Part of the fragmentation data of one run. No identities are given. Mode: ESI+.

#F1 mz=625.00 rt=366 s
over 60%: [222.1280]
25 to 60%: [389.2513, 351.2138, 240.1751]
5 to 25%: [252.1750, 601.1896, 254.1911, 223.1314, 207.1044, 256.2060, 244.2060, 236.1434, 267.0904, 258.2219]

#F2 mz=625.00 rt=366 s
over 60%: [222.1279]
25 to 60%: [351.2134, 389.2510, 240.1748]
5 to 25%: [207.1042, 223.1310, 252.1746, 256.2058, 254.1903, 441.2100, 244.2058, 258.2215, 242.1901, 228.1737]

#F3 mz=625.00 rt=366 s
over 60%: [222.1281]
25 to 60%: [240.1749, 351.2140]
5 to 25%: [389.2512, 441.2103, 256.2062, 207.1045, 223.1318, 252.1749, 254.1916, 244.2062, 242.1901, 258.2216, 228.1736]

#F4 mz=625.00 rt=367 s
over 60%: [222.1282]
25 to 60%: [240.1753, 441.2100, 256.2059, 252.1751]
5 to 25%: [389.2503, 254.1911, 351.2137, 242.1907, 207.1042, 244.2061, 258.2219, 338.2117, 223.1317]

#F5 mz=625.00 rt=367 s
over 60%: [240.1750, 222.1282]
25 to 60%: [338.2113, 441.2102, 256.2061, 252.1752, 619.4393, 254.1907, 242.1908, 244.2062, 416.3160, 258.2217, 389.2510, 455.3516]

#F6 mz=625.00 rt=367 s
over 60%: [240.1750, 338.2116]
25 to 60%: [252.1750, 256.2055, 222.1281, 455.3517, 619.4395, 254.1905, 242.1904, 416.3159, 258.2216, 441.2097, 244.2061, 161.0597]

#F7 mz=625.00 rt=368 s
over 60%: [240.1750, 338.2116]
25 to 60%: [455.3516, 252.1748, 256.2056, 506.3560, 254.1908, 242.1903, 619.4391, 258.2219, 161.0601, 244.2062, 421.3461]
5 to 25%: [222.1279]

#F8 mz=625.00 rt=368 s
over 60%: [240.1750, 455.3514, 506.3559]
25 to 60%: [252.1749, 338.2116, 254.1906, 256.2060, 242.1903, 258.2215, 421.3457, 437.3401, 456.3544, 244.2058, 473.3621]

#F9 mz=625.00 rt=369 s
over 60%: [455.3517, 240.1750]
25 to 60%: [254.1916, 506.3566, 252.1752, 242.1906, 473.3620, 256.2060, 456.3555, 437.3408, 258.2216]
5 to 25%: [244.2060, 338.2117, 387.2378]

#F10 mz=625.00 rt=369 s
over 60%: [455.3521, 240.1753]
25 to 60%: [254.1919, 473.3628, 242.1906, 252.1753, 256.2061, 456.3556, 506.3568, 437.3414, 258.2220, 234.1282]
5 to 25%: [244.2059, 387.2376]

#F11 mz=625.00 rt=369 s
over 60%: [455.3517, 240.1750]
25 to 60%: [254.1919, 242.1905, 252.1748, 473.3621, 258.2218, 256.2060, 234.1281, 456.3548, 437.3413]
5 to 25%: [244.2060, 613.2652, 457.3647]

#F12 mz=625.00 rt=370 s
over 60%: [240.1754, 455.3519, 254.1924, 242.1909]
25 to 60%: [252.1750, 258.2222, 619.4394, 256.2061, 234.1278, 613.2664, 473.3627, 244.2062, 437.3409, 456.3554]

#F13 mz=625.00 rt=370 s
over 60%: [242.1905, 240.1752, 619.4393, 254.1917]
25 to 60%: [258.2213, 252.1744, 455.3513, 256.2058, 484.3418, 213.1517, 351.2136, 613.2657, 244.2063]
5 to 25%: [433.2770]

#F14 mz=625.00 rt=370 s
over 60%: [242.1905, 240.1749, 619.4398, 254.1911]
25 to 60%: [484.3420, 258.2218, 213.1520, 351.2144, 252.1748, 256.2057, 244.2060]
5 to 25%: [620.4432, 433.2772, 266.1913]

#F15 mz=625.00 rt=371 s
over 60%: [242.1909, 254.1915, 240.1751]
25 to 60%: [619.4401, 258.2220, 351.2140, 256.2061, 484.3418, 252.1755, 213.1518, 439.3564, 244.2068, 266.1918]
5 to 25%: [433.2766]

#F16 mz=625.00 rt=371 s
over 60%: [254.1907, 242.1906, 240.1750, 258.2216]
25 to 60%: [351.2140, 439.3571, 256.2059, 252.1751, 619.4398, 266.1909, 484.3424, 270.2219, 433.2757, 244.2064]

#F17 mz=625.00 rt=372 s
over 60%: [254.1909, 240.1751, 242.1904, 258.2217]
25 to 60%: [252.1748, 256.2060, 439.3560, 351.2138, 461.1421, 266.1910, 270.2217, 91.0545, 244.2064]
5 to 25%: [433.2756]

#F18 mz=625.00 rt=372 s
over 60%: [254.1908, 242.1906, 258.2217, 240.1746, 252.1747]
25 to 60%: [381.1306, 256.2061, 351.2143, 461.1419, 266.1907, 439.3571, 91.0545, 270.2219, 244.2058]

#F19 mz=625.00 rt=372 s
over 60%: [381.1309, 254.1908, 242.1906, 258.2219, 240.1748, 252.1749]
25 to 60%: [461.1420, 256.2061, 266.1905, 91.0543, 351.2144, 270.2220, 329.1365, 236.1437]

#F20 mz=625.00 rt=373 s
over 60%: [381.1308, 242.1907, 240.1748]
25 to 60%: [254.1906, 252.1750, 258.2221, 461.1426, 91.0544, 329.1362, 266.1913, 256.2056, 270.2220, 236.1443]
5 to 25%: [161.0604]

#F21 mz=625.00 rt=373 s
over 60%: [381.1309, 240.1750]
25 to 60%: [242.1906, 252.1746, 258.2220, 254.1906, 461.1420, 91.0545, 270.2217, 329.1357, 266.1912, 256.2059]
5 to 25%: [161.0598, 236.1437]

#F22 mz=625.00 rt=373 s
over 60%: [381.1313, 240.1749, 242.1908, 258.2218, 252.1752, 461.1420]
25 to 60%: [254.1904, 270.2220, 91.0544, 329.1364, 266.1913, 256.2055, 161.0600, 244.2061]

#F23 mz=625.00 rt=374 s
over 60%: [254.1908, 240.1753, 258.2223, 381.1312, 270.2222, 461.1421, 252.1746, 242.1908]
25 to 60%: [256.2063, 266.1916, 329.1362, 91.0542, 161.0599, 238.1595]

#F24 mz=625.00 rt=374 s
over 60%: [254.1906, 238.1593, 270.2219, 461.1419, 240.1747, 258.2219, 252.1750]
25 to 60%: [242.1906, 256.2061, 266.1912, 381.1309, 351.2144, 619.4390, 161.0599]

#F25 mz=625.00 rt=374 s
over 60%: [238.1595]
25 to 60%: [254.1908, 258.2220, 461.1421, 270.2218, 240.1748, 252.1749, 222.1277, 242.1910, 619.4406, 351.2144, 392.2049]
5 to 25%: [256.2061, 239.1635]

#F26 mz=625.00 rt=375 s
over 60%: [238.1591]
25 to 60%: [222.1281, 461.1420, 252.1748, 258.2218, 254.1906, 240.1746, 270.2216]
5 to 25%: [239.1630, 242.1905, 180.0811, 351.2142, 392.2043, 223.1337]

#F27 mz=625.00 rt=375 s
over 60%: [238.1593, 222.1281]
25 to 60%: [252.1749, 461.1421, 240.1746, 254.1908, 258.2218, 242.1907]
5 to 25%: [180.0814, 270.2220, 351.2140, 239.1632, 223.1334, 256.2064]

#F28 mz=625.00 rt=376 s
over 60%: [222.1279, 238.1591]
25 to 60%: [252.1750, 254.1904, 240.1746, 242.1902, 258.2217, 461.1420, 223.1322]
5 to 25%: [270.2220, 351.2135, 256.2058, 180.0811, 207.1040]

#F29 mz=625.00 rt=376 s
over 60%: [222.1280]
25 to 60%: [238.1591, 254.1906, 252.1755, 240.1746, 258.2216, 242.1906, 461.1424, 152.1070]
5 to 25%: [223.1324, 455.1887, 207.1042, 270.2217, 256.2061]

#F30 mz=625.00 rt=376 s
over 60%: [222.1277, 254.1904]
25 to 60%: [455.1880, 152.1067, 252.1754, 238.1591, 240.1747, 258.2213, 242.1904, 292.1887]
5 to 25%: [461.1415, 124.1117, 223.1318, 268.2057]

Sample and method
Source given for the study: cover crops
Preparation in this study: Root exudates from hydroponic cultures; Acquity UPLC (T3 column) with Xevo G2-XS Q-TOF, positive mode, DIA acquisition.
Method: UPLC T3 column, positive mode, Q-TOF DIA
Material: root exudate
Setting: hydroponic
Project: CoverCrop RootExudates LCMS/MS DIA
Repository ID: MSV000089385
